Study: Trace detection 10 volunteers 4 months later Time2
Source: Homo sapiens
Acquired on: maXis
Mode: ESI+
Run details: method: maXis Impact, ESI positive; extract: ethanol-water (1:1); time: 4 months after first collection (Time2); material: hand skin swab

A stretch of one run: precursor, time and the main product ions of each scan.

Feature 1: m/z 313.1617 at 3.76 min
strong (>30%): 313.166 223.140
medium (5-30%): 311.232 298.098 297.157 295.150 295.123 293.678 289.932 285.136 283.113 277.138 267.186 266.155 253.090 253.039 243.128 243.093 233.083 224.059 211.120 209.147 209.112 207.034 197.043 177.095 174.057 167.073 155.070 149.060 146.093 127.107 125.060 121.040 107.084 107.049

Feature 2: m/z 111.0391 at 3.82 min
strong (>30%): 109.020 102.039 100.031 100.010 97.026 89.001 88.022 88.003 79.017 78.998
weak (<5%): 95.863

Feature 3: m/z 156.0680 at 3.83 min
strong (>30%): 156.070 154.066 154.015 145.058 139.010 138.101 137.106 128.020 124.043 119.086 115.042 114.037 110.103 109.102 108.085 99.046 95.085 88.020
medium (5-30%): 143.950

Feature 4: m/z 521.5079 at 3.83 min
strong (>30%): 519.278 507.499 504.698 453.221 405.221 386.180 384.671 307.210 232.140 228.171 221.143 133.085
medium (5-30%): 503.244 498.654 498.485 498.383 490.003 441.113 421.122 408.122 308.153 300.170 259.166 257.062 243.152 243.050 235.798 233.064 200.105 179.100 157.026 155.095 145.087 99.081 89.059 87.040

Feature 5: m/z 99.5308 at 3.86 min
strong (>30%): 97.032 95.006 91.025 88.024 88.007
medium (5-30%): 78.998

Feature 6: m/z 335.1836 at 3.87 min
strong (>30%): 335.186 333.203 333.158 311.193 310.214 291.160 271.083 270.122 268.160 247.019 175.077 172.010
medium (5-30%): 333.279 333.171 321.091 319.196 318.180 316.131 314.096 310.113 295.184 291.194 283.134 277.184 259.029 237.114 226.045 223.030 215.034 203.115 184.072 159.065 143.071 139.081 85.026 84.093

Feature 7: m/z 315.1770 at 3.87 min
strong (>30%): 315.175
medium (5-30%): 313.220 313.157 309.185 298.201 293.174 289.096 279.216 277.227 277.148 275.038 273.071 262.120 257.245 256.062 251.077 245.074 237.123 237.086 234.114 233.110 211.080 209.052 202.098 197.057 194.043 189.126 188.046 175.077 168.969 151.032 150.062 149.062 142.087 120.081 99.048

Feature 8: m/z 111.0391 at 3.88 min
strong (>30%): 111.041 109.020 107.014 106.135 106.040 100.034 100.009 99.911 97.031 91.008 89.022 88.999 88.023 88.003 87.910 87.876 87.005 82.049 79.017
medium (5-30%): 107.028 97.130 96.008

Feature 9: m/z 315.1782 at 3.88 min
strong (>30%): 315.180
medium (5-30%): 313.106 308.143 304.109 298.064 297.082 291.986 291.092 289.871 284.156 275.120 273.137 270.204 269.090 259.148 258.155 255.050 252.160 251.209 249.075 249.050 245.074 241.019 213.091 203.109 201.092 191.140 162.990 158.957 155.067 149.063 142.125 120.059 105.031 81.067 76.035

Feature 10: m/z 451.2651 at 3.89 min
strong (>30%): 451.266 449.255 449.226
medium (5-30%): 433.169 431.232 421.650 413.209 405.245 399.208 392.152 389.720 387.178 375.129 370.139 329.193 309.010 291.195 287.089 277.134 276.156 261.192 249.147 245.143 240.130 227.173 219.065 194.090 167.078 158.957 139.043 134.091 133.027 127.112 124.050 95.087 93.072

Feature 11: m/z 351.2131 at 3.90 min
strong (>30%): 351.210
medium (5-30%): 349.223 349.191 339.143 336.189 335.242 335.188 334.243 333.212 321.251 313.176 310.990 307.144 305.170 298.129 295.140 265.096 261.183 257.165 252.153 245.149 239.113 232.154 223.075 205.017 198.123 193.088 189.090 171.097 158.998 139.125 137.093 125.100 109.066 101.061 97.114

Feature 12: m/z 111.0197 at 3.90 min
strong (>30%): 107.016 97.025 91.027 88.019 79.016
medium (5-30%): 109.122 107.088 100.014 98.959 81.028
weak (<5%): 100.035

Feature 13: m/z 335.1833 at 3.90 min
strong (>30%): 333.175 328.703 325.147 322.097 317.099 313.127 310.681 294.095 290.135 285.069 279.116 278.153 277.197 277.168 277.143 273.084 268.157 267.160 266.075 247.144 247.075 235.080 219.115 219.030 209.115 202.160 176.069 166.089 164.919 162.140 151.115 143.037 139.052 110.110 105.069 96.084

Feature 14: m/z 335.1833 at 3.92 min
strong (>30%): 335.184 333.201 333.176 303.132 291.996 291.140 291.020 277.173 273.199 258.098 249.135 245.067 221.120 181.071 181.047 79.053
medium (5-30%): 319.189 307.148 277.138 277.085 273.064 249.106 243.121 241.071 227.147 222.139 184.102 179.073 161.095 159.008 155.005 153.051 131.176 124.123 123.078 123.045

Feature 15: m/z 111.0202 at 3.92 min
strong (>30%): 109.024 106.016 102.033 100.015 99.010 98.959 97.026 97.010 95.023 89.001 88.024 88.008 86.998 82.023 80.019 79.018
medium (5-30%): 99.935 99.913

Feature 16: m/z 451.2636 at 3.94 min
strong (>30%): 451.267 449.245 251.165
medium (5-30%): 449.678 449.438 433.253 432.239 419.194 413.221 407.199 392.211 375.172 363.207 357.164 346.113 307.200 305.104 298.174 281.121 267.164 266.104 264.160 250.144 248.175 247.094 239.095 210.086 195.103 155.127 155.099 153.054 144.024 137.065 115.075 114.090 102.063

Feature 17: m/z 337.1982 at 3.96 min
strong (>30%): 337.198 290.169 278.086 258.136 223.136 211.172 167.068 125.100 123.125 122.043
medium (5-30%): 335.182 328.104 321.280 320.210 295.178 292.237 277.194 271.934 269.080 265.070 256.263 255.092 252.062 249.031 241.152 241.068 236.921 225.089 217.040 179.084 175.077 165.142 151.064 137.097 111.092 99.042

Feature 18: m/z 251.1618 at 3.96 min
strong (>30%): 251.162 232.178 231.118 231.058 207.094 202.090 195.042 177.021 165.093 157.011 151.117 123.081 111.024 107.082
medium (5-30%): 247.974 242.102 230.115 223.131 211.083 208.888 191.085 184.032 170.055 153.096 139.092 134.002 133.095 124.974

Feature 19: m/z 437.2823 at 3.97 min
strong (>30%): 437.287 437.276 435.267 423.237 420.237 419.244 417.261 391.210 357.130 323.169 319.175 317.134 237.111 181.079 146.075 139.078 133.085 89.059
medium (5-30%): 419.284 393.280 393.153 386.125 367.223 347.084 300.215 253.087 241.068 237.068 215.141 209.124 205.094 193.085 192.069 189.090 149.977 95.016

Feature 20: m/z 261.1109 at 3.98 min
strong (>30%): 242.151 203.098 200.094 199.062 189.047 175.217 171.115 167.915 165.162 165.021 161.037 157.089 133.100 125.098 109.104

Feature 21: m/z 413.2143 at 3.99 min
strong (>30%): 413.212 411.200
medium (5-30%): 411.350 400.117 394.204 388.111 379.180 375.226 372.048 363.753 353.139 352.231 337.202 333.170 331.117 299.174 299.143 255.165 254.078 245.139 234.114 227.174 224.206 223.170 213.048 210.029 201.002 198.998 189.126 179.100 173.073 167.011 162.018 127.080 111.048 95.081

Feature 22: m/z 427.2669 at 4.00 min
strong (>30%): 427.264 425.246
medium (5-30%): 417.712 416.135 411.235 406.188 395.133 393.228 386.114 364.080 361.199 359.707 331.125 325.198 319.146 307.109 294.204 293.177 291.207 286.149 275.058 272.085 266.153 255.190 251.080 242.173 236.101 235.135 234.980 198.084 196.990 179.007 175.074 174.122 151.068 143.104

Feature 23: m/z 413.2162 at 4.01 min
strong (>30%): 413.210 411.350 411.271 411.190 410.769 395.180 375.241 363.241 361.695 351.970 333.108 309.206 305.681 305.173 303.177 302.983 292.908 291.044 275.130 274.144 273.196 269.181 253.074 246.081 237.111 225.112 217.113 212.107 201.214 174.065 171.100 149.060 133.091 119.080 111.083 95.083

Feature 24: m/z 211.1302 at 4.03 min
strong (>30%): 211.128 209.075 137.102
medium (5-30%): 206.133 195.145 195.120 189.005 186.964 182.052 177.991 173.047 169.979 169.052 153.091 149.060 144.010 135.119 126.923 126.122 125.985 125.100 124.032
weak (<5%): 163.188

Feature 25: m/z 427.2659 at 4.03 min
strong (>30%): 427.269
medium (5-30%): 425.721 425.324 425.279 425.274 425.219 411.239 410.256 408.199 401.037 387.217 386.168 363.738 327.714 326.092 305.222 285.082 266.140 255.145 255.117 254.139 252.115 249.987 247.072 231.133 225.002 220.147 205.091 177.110 176.142 139.076 139.043 117.090 107.098 99.076 95.061

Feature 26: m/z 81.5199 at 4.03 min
strong (>30%): 75.010

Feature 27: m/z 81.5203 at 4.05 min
strong (>30%): 79.017
medium (5-30%): 79.172

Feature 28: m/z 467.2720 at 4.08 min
strong (>30%): 467.276 465.274 449.264 445.153 412.234 391.226 294.826 288.142 263.138 251.126 212.110 196.086 176.042 174.107 165.098 151.117 131.062 129.057 121.037
medium (5-30%): 465.213 450.265 449.336 445.102 431.288 330.191 266.147 259.087 255.082 254.145 235.126 219.121 191.104 180.977 166.087 111.083 103.021

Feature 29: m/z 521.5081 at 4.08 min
strong (>30%): 519.884 519.285 519.004 507.484 503.249 500.038 499.135 498.488 481.198 471.122 442.469 426.141 421.863 396.178 391.187 342.093 335.128 283.154 267.128 254.145 253.100 250.160 249.107 248.171 232.136 229.144 193.132 191.790 177.114 168.096 155.094 133.085 124.081 123.043

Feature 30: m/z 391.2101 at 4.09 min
strong (>30%): 391.214
medium (5-30%): 389.240 372.200 371.151 369.293 362.748 335.190 327.088 323.173 321.965 320.160 319.687 311.134 310.165 307.120 305.086 293.177 251.127 224.898 221.138 207.060 205.125 180.079 177.125 173.087 169.093 165.121 162.066 149.062 149.028 147.045 140.089 135.077 111.085 107.088 107.045

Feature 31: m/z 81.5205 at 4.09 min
strong (>30%): 79.018
medium (5-30%): 79.369

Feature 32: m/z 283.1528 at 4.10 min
strong (>30%): 283.152
medium (5-30%): 281.241 281.195 275.140 267.157 265.219 264.124 259.869 254.056 250.072 247.257 245.115 239.144 235.102 230.157 228.145 225.041 223.143 223.095 221.197 219.183 213.010 204.089 202.189 192.983 171.141 171.022 169.111 155.963 151.816 143.106 143.083 125.096 124.998 123.079 108.065

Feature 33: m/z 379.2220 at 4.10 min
strong (>30%): 377.191 364.296 363.249 363.188 361.200 352.138 339.217 322.176 321.173 318.179 313.194 311.148 307.099 305.173 300.125 295.188 285.153 275.127 247.977 231.164 223.060 210.112 208.112 189.107 166.128 165.065 164.970 151.081 145.041 141.095 140.056 139.051 127.114 127.078 121.036 109.066

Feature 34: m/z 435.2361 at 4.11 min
strong (>30%): 435.231 433.254 417.264 251.118
medium (5-30%): 432.732 419.234 415.228 414.071 402.119 382.700 372.114 369.098 350.213 347.203 345.233 337.149 335.186 319.149 303.077 295.198 279.109 269.142 256.119 231.124 228.069 209.078 208.095 203.041 202.053 175.090 167.058 159.081 133.098 117.092 114.088 109.066

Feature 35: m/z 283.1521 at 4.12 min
strong (>30%): 283.152
medium (5-30%): 275.137 275.094 267.166 265.254 263.155 262.091 261.157 250.113 248.184 243.124 238.096 223.167 221.198 221.153 203.140 198.033 194.062 189.036 183.061 181.055 180.100 175.148 165.129 159.028 155.114 151.105 137.058 133.072 129.071 128.986 127.065 110.842 95.085 90.050 85.102

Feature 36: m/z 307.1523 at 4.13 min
strong (>30%): 307.155 305.159 297.157 265.073 207.074
medium (5-30%): 305.253 297.191 292.210 286.135 285.136 284.082 273.078 269.197 267.056 266.280 261.939 261.083 255.139 245.071 241.074 241.050 238.068 235.138 227.099 222.133 217.040 209.158 194.112 181.116 172.961 171.999 151.098 135.077 133.112 128.002 121.102

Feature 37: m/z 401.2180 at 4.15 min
strong (>30%): 399.692 399.302 399.223 399.197 385.254 383.231 361.408 358.206 337.171 325.065 313.095 297.174 280.131 276.098 269.100 263.129 253.096 252.188 245.115 229.083 223.167 219.100 213.120 211.097 206.047 205.080 205.026 189.120 171.100 157.084 155.070 125.095 111.077 99.044 97.065 95.047

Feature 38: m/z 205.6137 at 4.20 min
strong (>30%): 194.109
medium (5-30%): 203.149 203.112 201.008 197.077 195.106 193.030 186.103 185.101 185.045 181.063 179.076 176.095 175.035 171.100 167.093 161.092 161.065 159.068 158.085 154.100 152.061 151.076 149.033 144.084 128.061 126.986 113.093 112.990 107.028 98.971

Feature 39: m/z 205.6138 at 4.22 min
strong (>30%): 203.112 194.108 192.041 185.101 183.117 178.117 176.105 175.090 162.066 155.057 146.033 141.106 126.042 123.045 109.105 106.036
medium (5-30%): 199.158 195.109 194.151 191.104 190.016 185.162 179.071 176.087 174.130 154.050 147.079 138.040 136.043 107.090 99.077 91.057

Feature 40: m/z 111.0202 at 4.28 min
strong (>30%): 109.018 100.027 100.005 99.008 98.005 97.052 97.012 96.009 79.021
